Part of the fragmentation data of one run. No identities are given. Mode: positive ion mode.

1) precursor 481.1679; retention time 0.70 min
strong (>30%): 152.0565
medium (5-30%): 121.0283 136.0615 142.9789 182.9740 223.0049 225.0207 237.0732 267.0838 269.0099 287.0195 348.1296 349.1331 350.1438
weak (<5%): 72.9371 83.0490 90.9476 95.0489 146.9737 153.0590 161.0596 170.9738 172.9891 179.0700 204.9941 241.0166 250.9998 266.9943

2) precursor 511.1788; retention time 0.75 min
strong (>30%): 121.0282 152.0563 267.0838
medium (5-30%): 111.0438 144.9581 158.9741 177.0542 204.9946 205.0809 222.9691 223.0046 241.0152 249.0730 254.9942 266.9945 269.0081 299.0212 378.1396 379.1447
weak (<5%): 90.9477 95.0491 146.9738 162.9685 184.9894 200.9839 251.0234 268.0870 303.0847

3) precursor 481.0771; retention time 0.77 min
strong (>30%): 152.0565
medium (5-30%): 121.0282 142.9790 153.0609 223.0048 225.0211 237.0732 267.0839 269.0099 348.1298 349.1315
weak (<5%): 55.9346 72.9372 83.0491 90.9476 95.0489 146.9736 161.0596 172.9894 179.0699 182.9737 241.0157 249.0731 266.9942 285.0755 287.0203 303.0857 350.1454

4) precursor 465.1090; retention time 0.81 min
strong (>30%): 56.9650 197.0120 215.0226 227.0224 251.0223 253.0381 269.0330 271.0489
medium (5-30%): 121.0281 170.9961 173.0121 179.0700 189.0067 194.9958 199.0272 207.0323 209.0110 213.0064 221.0784 225.0405 227.0585 233.0114 235.0273 267.0840 269.0091 289.0607 365.0557 447.1315

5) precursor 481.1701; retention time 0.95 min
strong (>30%): 152.0565 237.0731 267.0838 348.1295
medium (5-30%): 142.9783 153.0597 179.0707 223.0054 225.0210 241.0149 249.0729 250.9994 269.0099 287.0197 303.0853 349.1328
weak (<5%): 72.9372 83.0490 95.0492 121.0285 146.9736 161.0592 177.0542 184.9893 238.0763 271.0486 272.0800 285.0757

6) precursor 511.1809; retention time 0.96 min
strong (>30%): 267.0838
medium (5-30%): 111.0437 144.9581 162.9689 177.0549 222.9685 223.0055 249.0728 266.9934 268.0868 303.0857
weak (<5%): 55.9348 56.9651 97.0646 121.0284 139.0370 146.9739 158.9738 200.9836 205.0805 235.0569 241.0153 253.0382 254.9949 269.0102 271.0479 285.0739 295.0789

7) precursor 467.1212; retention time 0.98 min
strong (>30%): 197.0118 215.0222 253.0381 271.0491
medium (5-30%): 56.9651 173.0120 189.0429 191.0219 211.0278 213.0070 223.0055 223.0937 225.0204 227.0002 227.0223 229.0377 235.0272 250.9992 251.0231 253.0152 254.0412 255.0539 267.0841 269.0103 270.0403 272.0524 289.0587 467.1233

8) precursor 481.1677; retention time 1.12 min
strong (>30%): 152.0566 237.0731 267.0837
medium (5-30%): 179.0696 223.0053 241.0151 249.0726 250.9996 268.0877 269.0107 285.0749 303.0857 348.1289
weak (<5%): 95.0491 97.0646 139.0364 142.9790 146.9747 197.0113 204.9944 205.0803 225.0211 238.0763 253.0378 272.0796 287.0189 341.0999 349.1324

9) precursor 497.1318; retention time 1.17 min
strong (>30%): 253.0379 271.0487
medium (5-30%): 56.9649 111.0439 173.0120 185.0119 191.0227 197.0117 203.0227 209.0113 209.0484 213.0067 215.0223 227.0216 235.0274 269.0103 270.0418 288.0504 289.0592 294.0645 369.0842 381.0866
weak (<5%): 121.0283 179.0698 227.0589 253.0154 254.0413 326.0685

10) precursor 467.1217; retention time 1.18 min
strong (>30%): 197.0118 215.0224 253.0381 271.0488
medium (5-30%): 55.9347 56.9651 97.0647 173.0120 179.0700 191.0226 199.0280 213.0069 223.0049 223.0939 225.0206 227.0222 235.0271 251.0004 254.0417 267.0840 269.0103 272.0529 287.0195 289.0578 294.0644 327.0742 393.0861 467.1180

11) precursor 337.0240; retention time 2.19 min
strong (>30%): 121.0283
medium (5-30%): 55.9346 97.0647 238.9634
weak (<5%): 57.0337 69.0699 71.9293 72.9370 79.0541 81.0700 90.9475 95.0491 102.0914 121.0646 122.0315 155.0315 183.9815 193.9661 211.9767 295.0789

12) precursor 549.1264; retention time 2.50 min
strong (>30%): 227.0224 245.0329 379.0695
medium (5-30%): 201.0429 209.0114 250.0384
weak (<5%): 56.9651 183.0328 228.0257 380.0731

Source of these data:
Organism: Alternaria
MS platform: Q Exactive
Study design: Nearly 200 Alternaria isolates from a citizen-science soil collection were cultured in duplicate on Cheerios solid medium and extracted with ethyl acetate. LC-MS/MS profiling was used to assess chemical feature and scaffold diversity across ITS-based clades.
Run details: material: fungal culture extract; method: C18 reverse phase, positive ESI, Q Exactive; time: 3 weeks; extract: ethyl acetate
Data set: Chemical and Genetic Fungal Diversity
Keywords: LCMS, ALTERNARIA
